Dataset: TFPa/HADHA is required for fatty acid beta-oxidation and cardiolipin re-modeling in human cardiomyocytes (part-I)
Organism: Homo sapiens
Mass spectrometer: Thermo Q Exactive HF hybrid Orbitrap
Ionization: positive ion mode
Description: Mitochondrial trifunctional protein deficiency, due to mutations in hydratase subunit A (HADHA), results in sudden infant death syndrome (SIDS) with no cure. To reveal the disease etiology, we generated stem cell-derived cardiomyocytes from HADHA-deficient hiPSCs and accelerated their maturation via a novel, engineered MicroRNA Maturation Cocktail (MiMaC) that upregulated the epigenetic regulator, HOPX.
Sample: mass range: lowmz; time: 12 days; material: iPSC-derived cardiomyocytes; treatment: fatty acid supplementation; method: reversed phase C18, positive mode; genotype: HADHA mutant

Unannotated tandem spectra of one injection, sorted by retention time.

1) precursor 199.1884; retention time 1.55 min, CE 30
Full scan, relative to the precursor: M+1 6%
| Product m/z | rel. int. |
| :-: | :-: |
| 199.189 | 1000 |
| 111.117 | 13 |
| 100.076 | 10 |
| 80.948 | 17 |
| 74.096 | 29 |

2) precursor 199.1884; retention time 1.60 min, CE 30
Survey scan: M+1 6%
| Product m/z | rel. int. |
| :-: | :-: |
| 199.189 | 1000 |
| 100.075 | 12 |
| 82.945 | 11 |
| 80.948 | 16 |
| 74.096 | 27 |

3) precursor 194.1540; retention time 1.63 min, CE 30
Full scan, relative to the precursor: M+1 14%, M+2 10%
| Product m/z | rel. int. |
| :-: | :-: |
| 194.154 | 1000 |
| 135.044 | 72 |
| 98.060 | 13 |

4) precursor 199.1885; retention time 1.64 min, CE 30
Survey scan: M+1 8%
| Product m/z | rel. int. |
| :-: | :-: |
| 199.189 | 1000 |
| 80.948 | 13 |
| 74.096 | 19 |

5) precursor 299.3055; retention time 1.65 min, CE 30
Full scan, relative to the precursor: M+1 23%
| Product m/z | rel. int. |
| :-: | :-: |
| 266.214 | 813 |
| 218.999 | 1000 |
| 202.276 | 886 |
| 99.482 | 797 |

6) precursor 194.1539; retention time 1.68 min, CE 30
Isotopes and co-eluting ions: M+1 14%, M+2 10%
| Product m/z | rel. int. |
| :-: | :-: |
| 194.154 | 1000 |
| 135.044 | 74 |
| 98.060 | 14 |

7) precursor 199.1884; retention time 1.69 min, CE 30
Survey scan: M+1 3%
| Product m/z | rel. int. |
| :-: | :-: |
| 199.189 | 1000 |
| 100.076 | 12 |
| 74.096 | 23 |

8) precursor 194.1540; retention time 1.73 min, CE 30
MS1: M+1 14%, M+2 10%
| Product m/z | rel. int. |
| :-: | :-: |
| 194.154 | 1000 |
| 135.044 | 61 |
| 98.060 | 14 |
| 84.044 | 8 |

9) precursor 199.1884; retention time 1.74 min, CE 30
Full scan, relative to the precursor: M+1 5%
| Product m/z | rel. int. |
| :-: | :-: |
| 199.189 | 1000 |
| 100.075 | 12 |
| 80.948 | 14 |
| 74.096 | 23 |

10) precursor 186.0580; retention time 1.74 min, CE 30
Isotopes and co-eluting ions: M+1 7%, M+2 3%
| Product m/z | rel. int. |
| :-: | :-: |
| 186.058 | 1000 |
| 168.047 | 24 |
| 106.065 | 65 |
| 93.057 | 10 |

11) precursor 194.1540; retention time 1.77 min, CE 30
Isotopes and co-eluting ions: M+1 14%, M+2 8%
| Product m/z | rel. int. |
| :-: | :-: |
| 194.154 | 1000 |
| 135.044 | 83 |
| 98.060 | 17 |

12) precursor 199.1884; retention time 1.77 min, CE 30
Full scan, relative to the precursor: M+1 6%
| Product m/z | rel. int. |
| :-: | :-: |
| 199.189 | 1000 |
| 100.076 | 5 |
| 83.085 | 5 |
| 80.948 | 16 |
| 74.096 | 26 |
